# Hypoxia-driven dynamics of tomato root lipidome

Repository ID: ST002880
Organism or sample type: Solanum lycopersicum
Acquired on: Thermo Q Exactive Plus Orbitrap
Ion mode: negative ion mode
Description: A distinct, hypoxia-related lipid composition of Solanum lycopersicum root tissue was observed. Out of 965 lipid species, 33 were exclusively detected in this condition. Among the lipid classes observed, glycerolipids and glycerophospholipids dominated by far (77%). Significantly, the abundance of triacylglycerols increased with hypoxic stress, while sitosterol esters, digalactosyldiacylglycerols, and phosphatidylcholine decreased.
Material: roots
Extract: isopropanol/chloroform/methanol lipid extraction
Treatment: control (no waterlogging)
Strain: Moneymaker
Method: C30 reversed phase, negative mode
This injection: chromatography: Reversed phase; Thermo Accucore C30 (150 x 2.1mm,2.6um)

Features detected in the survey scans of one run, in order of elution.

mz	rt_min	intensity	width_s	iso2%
158.9815	20.59	1.4e5	21	-
116.8862	20.59	9.7e4	86	-
869.6085	20.62	7.8e4	14	-
857.5513	20.64	8.1e5	10	20
700.6106	20.64	2.8e5	10	-
165.0399	20.64	2.4e5	13	-
814.5879	20.64	2.3e5	11	23
768.5973	20.64	2.3e5	10	-
115.9152	20.64	1.6e5	34	-
115.8785	20.64	1.5e5	11	-
158.9094	20.64	1.3e5	69	-
925.5376	20.64	8.0e4	11	-
101.9227	20.67	1.7e5	99	-
737.5940	20.67	1.6e5	10	-
783.5999	20.67	1.0e5	11	-
223.0280	20.67	7.8e4	13	-
239.0596	20.70	2.2e5	13	-
879.6353	20.70	1.7e5	10	-
313.0788	20.70	1.6e5	13	21
898.6532	20.75	8.1e4	11	-
870.6219	20.78	1.2e5	13	-
763.6097	20.78	7.6e4	11	-
712.6103	20.80	2.9e5	11	-
780.5976	20.80	2.5e5	11	13
158.9678	20.80	1.4e5	29	-
853.6192	20.80	7.4e4	10	-
826.5878	20.83	2.3e5	10	26
753.5502	20.88	6.8e5	10	11
799.5400	20.88	3.6e5	10	20
856.6063	20.88	7.4e4	14	-
675.5341	20.88	7.4e4	8	-
146.9222	20.94	3.2e5	302	-
680.5838	20.94	1.1e5	8	-
248.9604	20.99	1.0e5	40	-
112.9804	21.02	2.1e5	42	-
551.1989	21.02	1.1e5	19	-
113.0242	21.10	1.2e5	26	-
527.4474	21.12	2.4e5	10	-
883.6243	21.12	1.9e5	11	-
338.8577	21.12	1.2e5	29	-
929.6298	21.12	1.2e5	8	-
867.6359	21.12	9.0e4	11	-
669.5040	21.12	7.7e4	6	-
872.6836	21.15	2.8e5	10	22
226.9782	21.18	3.6e5	34	-
260.8992	21.18	8.8e4	27	-
118.9230	21.20	8.1e5	40	-
113.0231	21.20	2.5e5	24	-
200.8583	21.23	7.6e5	30	-
130.9277	21.23	3.7e5	14	-
259.9008	21.23	3.2e5	29	-
303.8987	21.23	2.1e5	29	-
112.9805	21.23	2.1e5	38	-
201.8585	21.23	1.9e5	29	-
333.8561	21.23	1.8e5	32	-
637.5891	21.23	1.6e5	8	-
115.9151	21.23	1.5e5	38	-
115.9596	21.23	1.4e5	22	-
144.9164	21.23	7.9e4	30	-
193.0274	21.23	7.4e4	8	-
902.6944	21.26	3.0e5	16	20
696.6153	21.28	2.9e5	10	12
160.8916	21.28	1.4e5	45	-
159.0391	21.28	1.2e5	32	-
135.8936	21.28	1.1e5	46	-
116.9238	21.28	1.1e5	27	-
144.9587	21.28	1.0e5	34	-
810.6012	21.31	5.5e5	11	14
112.9807	21.31	1.9e5	30	-
764.6028	21.31	1.7e5	11	-
824.6191	21.31	8.1e4	11	-
256.9063	21.34	1.4e5	30	-
134.9206	21.39	2.0e5	56	-
160.9901	21.39	1.4e5	29	-
274.8960	21.39	7.9e4	30	-
133.9224	21.42	7.7e5	46	-
101.9323	21.42	6.7e5	67	-
130.9277	21.42	3.4e5	13	-
136.8905	21.42	2.5e5	64	-
101.9227	21.42	1.6e5	30	-
158.9679	21.42	1.4e5	35	-
974.7222	21.42	1.4e5	11	-
112.9457	21.44	1.8e5	22	-
158.9102	21.44	1.3e5	21	-
115.8794	21.44	1.2e5	34	-
332.8551	21.44	9.0e4	30	-
198.8638	21.44	8.5e4	29	-
870.6681	21.47	7.6e5	10	15
984.6455	21.47	1.7e5	10	27
158.9817	21.47	1.3e5	16	-
938.6564	21.47	8.0e4	10	-
909.6397	21.52	9.2e4	10	-
649.5570	21.55	6.2e5	10	11
684.6153	21.55	3.7e5	10	13
752.6028	21.55	1.5e5	10	-
146.9223	21.60	3.0e5	35	-
947.5318	21.60	9.3e4	11	-
935.6563	21.60	8.9e4	18	34
981.6607	21.60	7.4e4	16	-
158.9674	21.66	9.9e4	6	-
115.9235	21.68	1.1e5	38	-
228.9939	21.68	8.2e4	67	-
158.8921	21.68	7.9e4	14	-
764.6027	21.71	5.1e5	10	12
810.5927	21.71	4.9e5	10	18
100.9245	21.71	4.4e5	8	-
134.9206	21.71	1.8e5	10	-
334.8549	21.71	1.6e5	32	-
330.8572	21.71	1.5e5	26	-
336.8558	21.74	2.2e5	32	45
112.9804	21.74	2.1e5	22	-
115.9152	21.74	1.2e5	22	-
900.6708	21.74	1.1e5	10	-
198.8638	21.74	9.2e4	29	-
226.9782	21.79	3.9e5	27	-
303.8987	21.79	2.0e5	27	-
112.9449	21.79	2.0e5	24	-
902.6942	21.79	1.1e5	16	20
274.8960	21.79	1.0e5	29	-
248.9604	21.79	1.0e5	29	-
714.6257	21.84	7.9e4	10	-
884.6389	21.84	7.8e4	8	-
912.6708	21.87	2.8e5	11	16
116.8860	21.92	7.7e4	30	-
116.0340	21.92	7.5e4	160	-
134.9206	21.95	1.7e5	10	-
870.6233	21.95	1.4e5	13	-
100.9246	21.98	5.3e5	13	-
115.9154	21.98	1.3e5	32	-
223.0281	21.98	1.1e5	10	-
840.6032	22.00	7.9e5	11	18
794.6134	22.00	7.8e5	11	14
118.9232	22.00	7.7e5	13	-
130.9278	22.00	3.1e5	51	-
239.0596	22.00	2.2e5	11	-
699.5788	22.00	1.8e5	10	-
165.0400	22.00	1.7e5	11	-
680.6184	22.00	1.5e5	11	-
313.0789	22.00	1.4e5	13	-
115.9160	22.00	9.8e4	16	-
112.9977	22.00	9.0e4	16	-
114.9328	22.03	6.2e5	26	-
115.9234	22.03	1.1e5	58	-
826.5518	22.03	9.5e4	13	-
935.6561	22.03	7.8e4	10	-
871.6268	22.03	7.5e4	14	-
854.6289	22.06	2.0e5	10	-
112.9458	22.06	1.8e5	16	-
900.6705	22.08	5.5e5	11	19
112.9804	22.08	2.0e5	27	-
682.5996	22.14	4.1e5	10	7
146.9223	22.14	3.4e5	40	-
796.5778	22.14	1.1e5	8	-
158.9110	22.14	7.8e4	14	-
881.6520	22.16	6.2e5	11	21
884.6859	22.19	1.4e5	13	-
843.6362	22.19	1.3e5	11	15
569.4513	22.22	2.8e5	16	-
615.4569	22.22	8.3e4	11	-
113.0231	22.24	2.3e5	40	-
925.6138	22.24	8.0e4	14	-
159.0404	22.27	9.7e4	27	-
855.6361	22.30	2.4e5	11	24
698.6311	22.30	1.3e5	10	-
812.6179	22.33	4.7e5	10	15
112.9804	22.33	2.0e5	43	-
817.6208	22.33	7.6e4	11	-
201.8585	22.35	1.5e5	21	-
115.9593	22.35	1.0e5	30	-
294.9505	22.35	7.6e4	24	-
133.9224	22.38	7.7e5	55	-
138.0185	22.38	3.3e5	472	-
336.8558	22.38	2.7e5	19	-
643.1789	22.38	2.6e5	46	21
199.8505	22.38	1.7e5	22	-
303.8986	22.38	1.7e5	19	-
134.9206	22.38	1.7e5	58	-
256.9063	22.38	1.6e5	19	-
212.8492	22.38	8.5e4	22	-
198.8638	22.38	7.7e4	21	-
112.9447	22.41	1.8e5	19	-
333.8560	22.41	1.7e5	19	-
710.6309	22.43	1.8e5	11	-
176.9125	22.43	1.7e5	19	-
334.8549	22.43	1.6e5	21	-
115.9236	22.43	1.2e5	50	-
778.6187	22.43	1.0e5	8	-
257.9084	22.43	9.1e4	18	-
583.1366	22.43	8.1e4	14	-
597.1890	22.46	2.1e5	35	-
335.8562	22.46	1.1e5	22	-
439.0517	22.46	8.3e4	16	-
158.9818	22.49	1.3e5	10	-
332.8553	22.49	9.0e4	38	-
146.9222	22.54	3.5e5	29	-
682.5998	22.57	1.2e5	8	-
888.6695	22.57	1.0e5	11	-
741.6448	22.57	1.0e5	21	-
843.6362	22.59	5.6e5	10	18
976.7378	22.62	2.6e5	10	29
